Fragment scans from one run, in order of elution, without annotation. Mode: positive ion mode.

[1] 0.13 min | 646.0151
over 30% at m/z 644.0151.
10 to 30% at m/z 646.0101.
up to 10% at m/z 294.9510	299.8333	308.8913	435.7856	520.0931.

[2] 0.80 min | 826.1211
over 30% at m/z 188.0708	622.0287.
10 to 30% at m/z 623.0329.
up to 10% at m/z 189.0735	205.0967	540.0075.

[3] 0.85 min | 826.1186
over 30% at m/z 188.0701	622.0289.
10 to 30% at m/z 623.0319.
up to 10% at m/z 189.0736	205.0967.

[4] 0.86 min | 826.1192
over 30% at m/z 188.0705	622.0286.
10 to 30% at m/z 623.0317.
up to 10% at m/z 146.0598	189.0735	205.0970	540.0089	624.0354.

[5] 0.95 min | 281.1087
over 30% at m/z 120.0794	136.0610.
10 to 30% at m/z 119.0385	121.0869	137.0461	137.0612	162.0438.
up to 10% at m/z 105.0315	116.9618	120.0375	144.0782	164.0443	167.0265	199.0855.

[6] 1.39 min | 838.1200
over 30% at m/z 622.0306.
10 to 30% at m/z 217.0989	623.0368.
up to 10% at m/z 144.0802	162.0761	240.0747	392.0803	548.0059	622.1414	624.0510	624.6000	637.6860	644.0155	737.0258.

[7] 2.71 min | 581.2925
over 30% at m/z 501.3329	581.2901.
10 to 30% at m/z 102.0915	502.3363.
up to 10% at m/z 110.0702	118.0686	129.1016	200.1470	298.1075	302.1978	336.1251	441.3342	502.4344	503.3511.

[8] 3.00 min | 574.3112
over 30% at m/z 172.1156	217.1366	245.1327.
10 to 30% at m/z 86.0987	104.0536	173.1154	218.1457	302.1513	304.1615.
up to 10% at m/z 143.1186	216.0998	254.1516	513.7777	531.2894.

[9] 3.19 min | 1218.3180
over 30% at m/z 408.0534	876.1991	1218.3210.
10 to 30% at m/z 409.0558	552.0974	714.1476	877.2020	1038.2534	1039.2616.
up to 10% at m/z 390.0413	553.0927	570.1070	715.1507	1056.2656.

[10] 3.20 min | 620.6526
over 30% at m/z 477.9899	540.0062	558.0164.
10 to 30% at m/z 393.9713	408.0526	413.9753	415.9740	455.9858	475.9923.
up to 10% at m/z 289.9435	331.9557	348.0878	457.9833	541.0087.

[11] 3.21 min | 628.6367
over 30% at m/z 390.0426	391.0466.
10 to 30% at m/z 321.0425	408.0469	585.1287.
up to 10% at m/z 110.0749	134.0621	136.0747	162.0311	192.0457	392.0497	527.7943	537.2908	545.1443.

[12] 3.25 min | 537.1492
over 30% at m/z 348.0869	390.0440	408.0526.
10 to 30% at m/z 349.0898	374.0648	409.0557.
up to 10% at m/z 85.0286	97.0269	145.0477	350.0931	365.1059	375.0689	391.0417	410.0541.

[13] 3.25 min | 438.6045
over 30% at m/z 348.0854	374.0649	390.0445	408.0532.
10 to 30% at m/z 201.0549	349.0925	391.0474	409.0544.
up to 10% at m/z 127.0382	256.0568	291.0665	324.0943	375.0686	410.0572.

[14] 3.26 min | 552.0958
over 30% at m/z 183.1032	348.0881	390.0419	408.0502.
10 to 30% at m/z 120.0817	136.0737	157.0978	184.1062	279.1463	301.1871	374.0656	391.0410	409.0623	552.0972.

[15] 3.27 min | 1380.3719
over 30% at m/z 714.1482	715.1499	876.2002	1380.3682.
10 to 30% at m/z 390.0429	534.0850	552.0947	716.1531	877.2043	1038.2552	1039.2555	1200.3062.
up to 10% at m/z 408.0536	878.2099.

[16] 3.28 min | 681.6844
over 30% at m/z 390.0428	552.0934	622.0279.
10 to 30% at m/z 127.0384	374.0653	391.0478	408.0528	474.0573	534.0812	553.0966	623.0302.
up to 10% at m/z 145.0484	348.0910	409.0565.

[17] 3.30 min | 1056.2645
over 30% at m/z 408.0533	876.2025	1056.2649.
10 to 30% at m/z 409.0576	552.0955	714.1494	877.2047.
up to 10% at m/z 348.0859	390.0413	410.0548	553.0986	715.1531	732.1594	1038.2458.

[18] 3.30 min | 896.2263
over 30% at m/z 408.0538	896.2252.
10 to 30% at m/z 348.0851	390.0415	409.0562	552.0966	734.1758	735.1815	894.2126.
up to 10% at m/z 410.0543	553.0969	714.1498	732.1574	736.1808.

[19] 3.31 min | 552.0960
over 30% at m/z 183.1022	390.0435.
10 to 30% at m/z 184.1049	348.0857	374.0624	391.0466	408.0517	552.0973.
up to 10% at m/z 130.0862	182.0954	253.0909	349.0915	409.0555	410.0415.

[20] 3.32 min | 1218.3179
over 30% at m/z 714.1487	715.1525	876.2012	1218.3159.
10 to 30% at m/z 390.0431	408.0522	534.0852	552.0951	716.1521	877.2052	1038.2548.
up to 10% at m/z 553.0977	878.2042	1039.2571.

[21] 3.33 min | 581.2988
over 30% at m/z 120.0806	385.2189.
10 to 30% at m/z 265.1545	272.0661	313.2362	314.1331	348.0874	368.1927	374.0655	386.2194	390.0455	408.0558.
up to 10% at m/z 200.0413	283.1588.

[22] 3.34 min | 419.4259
over 30% at m/z 191.0408	348.0851	374.0660	390.0449	391.0455.
10 to 30% at m/z 158.9947	170.0304	201.0096	219.0173	221.0376	349.0901	375.0705	392.0473	408.0536.

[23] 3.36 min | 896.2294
over 30% at m/z 408.0539	896.2260.
10 to 30% at m/z 348.0874	390.0434	409.0573	552.0948	714.1480	734.1754	894.2111.
up to 10% at m/z 374.0656	410.0538	553.0965	715.1520	735.1758.

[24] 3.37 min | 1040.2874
over 30% at m/z 536.1191	698.1719	860.2257	1040.2927.
10 to 30% at m/z 390.0392	392.0807	408.0519	699.1772	700.1854.
up to 10% at m/z 597.2372	680.1718	714.1335	861.2197	896.2238.

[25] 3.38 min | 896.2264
over 30% at m/z 408.0528	552.0961	896.2261.
10 to 30% at m/z 348.0854	374.0665	390.0427	409.0557	553.1004	714.1511	734.1748.
up to 10% at m/z 391.0476	410.0518	735.1804	894.2133.

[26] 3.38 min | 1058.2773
over 30% at m/z 390.0424	714.1487	715.1505	876.1984	1056.2645	1058.2792.
10 to 30% at m/z 408.0538	534.0840	552.0953	716.1511	877.2028.
up to 10% at m/z 391.0457	535.0871	878.2037.

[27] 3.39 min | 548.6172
over 30% at m/z 390.0425	391.0453.
10 to 30% at m/z 392.0453.
up to 10% at m/z 86.0958	136.0707	221.0369	243.0172	257.0577	321.0502	348.0779	401.1064	408.0523	423.0783	545.1344.

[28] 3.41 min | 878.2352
over 30% at m/z 536.1185	537.1227	698.1722	878.2360.
10 to 30% at m/z 392.0779	699.1724.
up to 10% at m/z 374.0646	393.0777	538.1246	554.1260	680.1581	700.1714	860.2189	861.2189.

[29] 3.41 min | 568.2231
over 30% at m/z 197.1180.
10 to 30% at m/z 196.1111	198.1210.

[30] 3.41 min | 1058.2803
over 30% at m/z 390.0432	552.0984	714.1465	715.1519	876.2062	877.2093	1056.2687	1058.2717.
10 to 30% at m/z 408.0535	409.0589	534.0929	553.0948	716.1535.
up to 10% at m/z 878.2243.

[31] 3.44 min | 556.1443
over 30% at m/z 183.1034	348.0874	392.0755	556.1450.
10 to 30% at m/z 349.0911	374.0685	393.0774.
up to 10% at m/z 147.1124	184.1048	197.1204	375.0675	390.0440	553.3833	553.6426.

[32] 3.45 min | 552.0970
over 30% at m/z 183.1025	348.0865.
10 to 30% at m/z 144.0699	349.0888	374.0660	391.0428	392.0771	408.0505.
up to 10% at m/z 126.0535	182.0934	197.1180	201.0911	390.0467	552.0919.

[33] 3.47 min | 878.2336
over 30% at m/z 536.1186	698.1711	699.1760	878.2355.
10 to 30% at m/z 537.1219	700.1743	860.2198.
up to 10% at m/z 374.0642	392.0725	518.1057	538.1248	554.1283	680.1595	861.2302.

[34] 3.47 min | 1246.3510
over 30% at m/z 390.0413	714.1505	715.1548	876.2097	1246.3435.
10 to 30% at m/z 408.0562	409.0566	534.0888	552.1019	698.1777	896.2311	918.2103	1038.2369	1039.2690.

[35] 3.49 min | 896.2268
over 30% at m/z 390.0430	408.0525	534.0842	552.0947	714.1477	896.2274.
10 to 30% at m/z 391.0473	535.0870	553.1036	715.1525	716.1496.
up to 10% at m/z 348.0860	374.0648	392.0428.

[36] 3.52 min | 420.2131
over 30% at m/z 146.0957	193.0981	294.1564	374.0656	390.0433.
10 to 30% at m/z 112.1138	200.0451	249.1579	250.1606	295.1597	348.0854	391.0418	408.0610	418.2344.

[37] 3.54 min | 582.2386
over 30% at m/z 211.1335.
10 to 30% at m/z 197.1186	212.1374.
up to 10% at m/z 196.1136	210.1284	390.0443.

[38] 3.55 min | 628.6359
over 30% at m/z 390.0426.
10 to 30% at m/z 197.1188	204.0872	219.0802	329.1174	374.0570	391.0468	423.0803	441.0898	552.0946.
up to 10% at m/z 215.1394	297.0559	307.0721	343.1646.

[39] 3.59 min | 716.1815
over 30% at m/z 348.0896	390.0447	408.0524	536.1182	714.1434.
10 to 30% at m/z 374.0670	391.0491	537.1321	552.0956	553.0912	585.1368	716.1826.
up to 10% at m/z 698.1710	699.1806.

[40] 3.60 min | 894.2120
over 30% at m/z 408.0531	552.0967	714.1495	894.2155.
10 to 30% at m/z 348.0875	374.0656	390.0400	409.0555	553.0981	696.1443	715.1516	876.2117.
up to 10% at m/z 410.0580	716.1570.

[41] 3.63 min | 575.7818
over 30% at m/z 120.0807	265.1561	385.2188.
10 to 30% at m/z 104.0508	183.1037	220.1495	253.1659	313.2345	323.1350	366.1653	374.0615	386.2244	390.0455	391.0438.

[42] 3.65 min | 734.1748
over 30% at m/z 348.0860	390.0418	408.0529	734.1707.
10 to 30% at m/z 374.0656	391.0474	409.0606	534.0786	552.0908.
up to 10% at m/z 349.0814	377.0352	553.0955	554.0894	622.0286.

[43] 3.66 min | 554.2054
over 30% at m/z 183.1031.
10 to 30% at m/z 182.0965	184.1063.
up to 10% at m/z 257.1385	348.0857	374.0674	392.0717	410.2365.

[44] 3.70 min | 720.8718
over 30% at m/z 279.1336.
10 to 30% at m/z 110.0705	622.0326.
up to 10% at m/z 136.0762	166.0616	183.1485	200.1432	215.1008	280.1394	281.1413	437.2484	465.2415	494.1935	681.3351.

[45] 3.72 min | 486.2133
over 30% at m/z 183.1033.
10 to 30% at m/z 110.0698	182.0963	184.1046	438.2976	484.2988.
up to 10% at m/z 83.0599	156.0751	215.0804	219.1322	307.1578	323.2346	403.1620	440.3150.

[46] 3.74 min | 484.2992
over 30% at m/z 183.1028	484.2996.
10 to 30% at m/z 156.0773	438.2955.
up to 10% at m/z 110.0713	181.0887	182.0949	184.1059	257.1244	289.2122	294.2127	439.3095	440.3081	482.2851.

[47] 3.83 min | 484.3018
over 30% at m/z 182.0964	183.1022.
10 to 30% at m/z 484.3022.
up to 10% at m/z 110.0713	156.0793	293.2141	420.2875	438.3017	466.2915.

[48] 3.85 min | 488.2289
over 30% at m/z 183.1024.
10 to 30% at m/z 182.0964	184.1061.

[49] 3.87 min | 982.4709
over 30% at m/z 227.1029	356.1438	473.2232	797.4059.
10 to 30% at m/z 215.1390	229.1189	298.1422	455.2081	474.2235	500.2675	798.4022.
up to 10% at m/z 183.1115	387.1853	694.3127.

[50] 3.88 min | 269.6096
over 30% at m/z 166.0774	183.1023	184.1104	199.0736.
10 to 30% at m/z 167.0818	181.0925	182.0943	185.1232.
up to 10% at m/z 104.0480	132.0724	149.0161	164.0747	167.0234	179.0859.

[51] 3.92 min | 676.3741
over 30% at m/z 136.0730	233.1295	261.1233	354.2130	362.1705	676.3723.
10 to 30% at m/z 126.0534	175.1179	195.1135	344.1574	358.1747	363.1794	572.3117	628.3471.

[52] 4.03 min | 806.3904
over 30% at m/z 120.0795	175.1193	217.0812	219.1494	245.0778	247.1450	344.1443	773.3447	773.8401.
10 to 30% at m/z 187.1432	246.0781	361.1869	408.0500	439.2214.

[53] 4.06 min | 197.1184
over 30% at m/z 155.0841	182.0956	197.1187.
10 to 30% at m/z 154.0760	181.0864	183.0967	195.1002.
up to 10% at m/z 129.0640	142.0768	153.0679	156.0882	166.0741	167.0819	168.0903.

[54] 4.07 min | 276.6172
over 30% at m/z 183.1027	197.1180.
10 to 30% at m/z 182.0965.
up to 10% at m/z 119.0715	169.0893	181.0862	184.1078	196.1125	198.1226	200.1049	272.1440.

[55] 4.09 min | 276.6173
over 30% at m/z 183.1025	197.1172.
10 to 30% at m/z 182.0953	184.1056	198.1228.
up to 10% at m/z 133.0977	154.0727	173.0504	188.0822	188.1034	196.1090	207.1079	215.1278	260.1379.

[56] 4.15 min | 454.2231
over 30% at m/z 183.1027.
10 to 30% at m/z 182.0953	184.1068	351.1821.
up to 10% at m/z 197.1178	211.1355	247.0856	248.0870	333.1761	334.1755	352.1862	369.1898	370.1923	451.1683.

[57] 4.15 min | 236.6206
over 30% at m/z 183.1024.
10 to 30% at m/z 166.0768	182.0950	184.1064	199.0731.
up to 10% at m/z 116.0496	165.0695	167.0799	168.0798	174.0536	180.0765	181.0857	198.0663	200.0750.

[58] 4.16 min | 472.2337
over 30% at m/z 183.1023.
10 to 30% at m/z 182.0961	184.1059.

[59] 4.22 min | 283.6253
over 30% at m/z 197.1185.
10 to 30% at m/z 196.1100	198.1220	211.1348.
up to 10% at m/z 98.0533	106.0675	119.0730	174.0909	176.0711	181.0974	182.0976	183.1010	210.1267	212.1378.

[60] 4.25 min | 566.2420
over 30% at m/z 195.1020	211.1340	277.0752.
10 to 30% at m/z 196.1086	197.1165	210.1264	212.1359	278.0764.
up to 10% at m/z 140.0696	159.0750	194.0969	276.0704	447.2679	484.2381.

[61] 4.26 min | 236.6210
over 30% at m/z 183.1025.
10 to 30% at m/z 166.0760	182.0952	184.1062	199.0734.
up to 10% at m/z 92.0552	116.0497	144.0453	146.0595	165.0695	167.0807	168.0794	172.0389	181.0865.

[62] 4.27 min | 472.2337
over 30% at m/z 183.1024.
10 to 30% at m/z 182.0960	184.1056.

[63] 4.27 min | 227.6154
over 30% at m/z 183.1017.
10 to 30% at m/z 166.0768	172.0380	182.0952	184.1063.
up to 10% at m/z 116.0470	144.0449	146.0617	156.0939	157.0867	164.0579	167.0777	181.0851	199.0719.

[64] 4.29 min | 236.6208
over 30% at m/z 183.1025.
10 to 30% at m/z 144.0432	166.0764	182.0958	184.1075.
up to 10% at m/z 116.0500	146.0603	159.0632	165.0706	167.0805	168.0779	172.0393	181.0870	199.0745.

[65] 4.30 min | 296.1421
over 30% at m/z 183.1015	197.1174.
10 to 30% at m/z 120.0801	182.0938	196.1110	198.1213	230.1530.
up to 10% at m/z 149.0084	168.0946	180.0770	184.1060	211.1320	215.1203	231.1563.

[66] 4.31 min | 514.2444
over 30% at m/z 211.0975	211.1337.
10 to 30% at m/z 197.1185	210.1268	212.1368.
up to 10% at m/z 156.0755	183.1017	196.1162	210.0953	212.1007	227.1299	228.1331	253.1050	514.2415.

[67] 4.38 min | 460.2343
over 30% at m/z 197.1183.
10 to 30% at m/z 183.1036	196.1123	198.1197.
up to 10% at m/z 182.0935	184.1042	211.0983	211.1344	460.2311.

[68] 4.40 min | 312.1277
over 30% at m/z 197.1181.
10 to 30% at m/z 196.1105	198.1222.
up to 10% at m/z 120.0811	122.0608	155.0831	178.0323	181.0867	182.0947	183.1039	199.1282	230.1555	278.0700.

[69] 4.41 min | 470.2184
over 30% at m/z 183.1021.
10 to 30% at m/z 182.0960	184.1062.

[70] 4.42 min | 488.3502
over 30% at m/z 197.1187	318.2791	406.3785.
10 to 30% at m/z 183.1028	198.1218	211.0977	319.2823	389.3509	407.3913	486.3157.
up to 10% at m/z 320.2992	335.3043	390.3486	413.2704.

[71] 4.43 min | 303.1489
over 30% at m/z 197.1183	211.1337.
10 to 30% at m/z 196.1113	198.1222	212.1392.
up to 10% at m/z 119.0735	120.0812	158.0934	183.1039	210.1272	230.1542	232.1339	286.1594.

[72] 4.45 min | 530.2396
over 30% at m/z 183.1009	197.1178	225.1130.
10 to 30% at m/z 198.1228.
up to 10% at m/z 110.0709	156.0769	177.0756	182.0986	184.0862	196.1129	224.1092	226.1148	240.1234	528.3507.

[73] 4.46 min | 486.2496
over 30% at m/z 196.1120	197.1191	198.1215.
up to 10% at m/z 182.0948	183.1022	199.1247.

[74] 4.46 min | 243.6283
over 30% at m/z 183.1026	197.1182.
10 to 30% at m/z 182.0953	184.1060.
up to 10% at m/z 146.0602	147.0441	156.0822	162.0543	163.0623	166.0749	169.0883	181.0877	196.1123	198.1227.

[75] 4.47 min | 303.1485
over 30% at m/z 197.1181	211.1335.
10 to 30% at m/z 196.1124	198.1205	212.1396.
up to 10% at m/z 119.0726	120.0797	158.0978	183.1038	195.1033	210.1298	213.1446	230.1560	286.1572.

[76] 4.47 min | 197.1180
over 30% at m/z 155.0831	181.0865	182.0945	197.1174.
10 to 30% at m/z 153.0703	154.0768	156.0866.
up to 10% at m/z 142.0783	166.0736	167.0818	168.0918	180.0795	183.0998	195.1038.

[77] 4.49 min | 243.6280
over 30% at m/z 182.0962	183.1021	197.1185.
10 to 30% at m/z 184.1073.
up to 10% at m/z 77.0364	81.0703	118.0674	138.0804	145.0535	154.0756	168.0769	196.1124	198.1222	228.2283.

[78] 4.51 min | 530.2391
over 30% at m/z 183.1025	225.1130.
10 to 30% at m/z 224.1070	226.1168.
up to 10% at m/z 182.0952	184.0868.

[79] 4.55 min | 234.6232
over 30% at m/z 183.1017	184.1058	197.1178.
10 to 30% at m/z 169.0878	172.0409	181.0878	182.0899	184.1718	196.1122	198.1245	200.1062	201.1088.
up to 10% at m/z 158.0632	174.0558.

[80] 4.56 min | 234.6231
over 30% at m/z 183.1022	197.1186.
10 to 30% at m/z 144.0436	172.0383	182.0962	184.1079	196.1125	198.1206.
up to 10% at m/z 99.0641	145.0498	166.0784	169.0870	181.0862	200.1064.

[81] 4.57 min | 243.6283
over 30% at m/z 183.1023	197.1180.
10 to 30% at m/z 99.0631	144.0441	172.0393	181.0871	182.0955	184.1069	196.1110	198.1216.
up to 10% at m/z 116.0497	166.0759	169.0881	200.1063.

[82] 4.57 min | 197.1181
over 30% at m/z 155.0839	181.0866	182.0944	197.1182.
10 to 30% at m/z 154.0769	166.0765.
up to 10% at m/z 153.0678	156.0852	157.0883	167.0840	168.0907	180.0811	183.0989	195.0997.

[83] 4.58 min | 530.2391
over 30% at m/z 225.1128.
10 to 30% at m/z 183.1028	197.1177	224.1061	226.1154.
up to 10% at m/z 146.0623	182.0974	184.0869	185.0860	198.1253	199.0978	241.1093	272.1254.

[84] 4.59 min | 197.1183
over 30% at m/z 155.0833	181.0865	182.0962	197.1174.
10 to 30% at m/z 154.0765	166.0741	180.0801	195.0998.
up to 10% at m/z 142.0778	153.0707	156.0859	168.0877	183.0995	194.0956.

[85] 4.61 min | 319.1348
over 30% at m/z 197.1200	211.1349.
10 to 30% at m/z 196.1112	210.1227	212.1363	278.0694.
up to 10% at m/z 120.0816	122.0576	124.0450	131.0833	153.0944	173.0888	183.0862	240.0253.

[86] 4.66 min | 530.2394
over 30% at m/z 156.0784	199.0983	241.1099	272.1262.
10 to 30% at m/z 183.1009	211.0991	225.1133	463.2332	464.2371	481.2442	510.3347	527.2563	528.2612	528.3408.

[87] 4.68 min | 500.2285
over 30% at m/z 211.0974.
10 to 30% at m/z 210.0909	212.1008.
up to 10% at m/z 183.1026	184.0864	197.1181	211.1326.

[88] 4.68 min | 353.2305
over 30% at m/z 353.2277.
10 to 30% at m/z 157.1014	159.1171	185.1319	199.1441	211.1333	213.1614.
up to 10% at m/z 131.0852	137.1510	145.1033	197.1348	209.1183	225.1590	231.1342.

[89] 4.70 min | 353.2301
over 30% at m/z 353.2253.
10 to 30% at m/z 107.0847	117.0950	171.1190.
up to 10% at m/z 125.0790	132.1035	149.0128	149.0379	149.1304	159.1180	183.1123	197.1237	205.0323	259.0378.

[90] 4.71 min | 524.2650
over 30% at m/z 235.1337	236.1399	331.0809	524.2661.
10 to 30% at m/z 234.1273.
up to 10% at m/z 211.1315	220.1083	237.1474	315.0502	316.0543	332.0862	427.1949	445.2188	522.2493.

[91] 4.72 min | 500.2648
over 30% at m/z 197.1181	211.1338.
10 to 30% at m/z 210.1277	212.1374	500.2644.
up to 10% at m/z 196.1119	198.1215	485.2411.

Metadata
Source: Mus musculus
Acquired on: impact
This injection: material: caecum tissue; health: healthy; extract: methanol-water (1:1); method: C18 RP-UHPLC, Bruker Maxis Impact, positive ESI
Project: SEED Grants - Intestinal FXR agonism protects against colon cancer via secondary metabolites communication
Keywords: SEED Grants, Mouse, GNPS, Metabolomics
Repository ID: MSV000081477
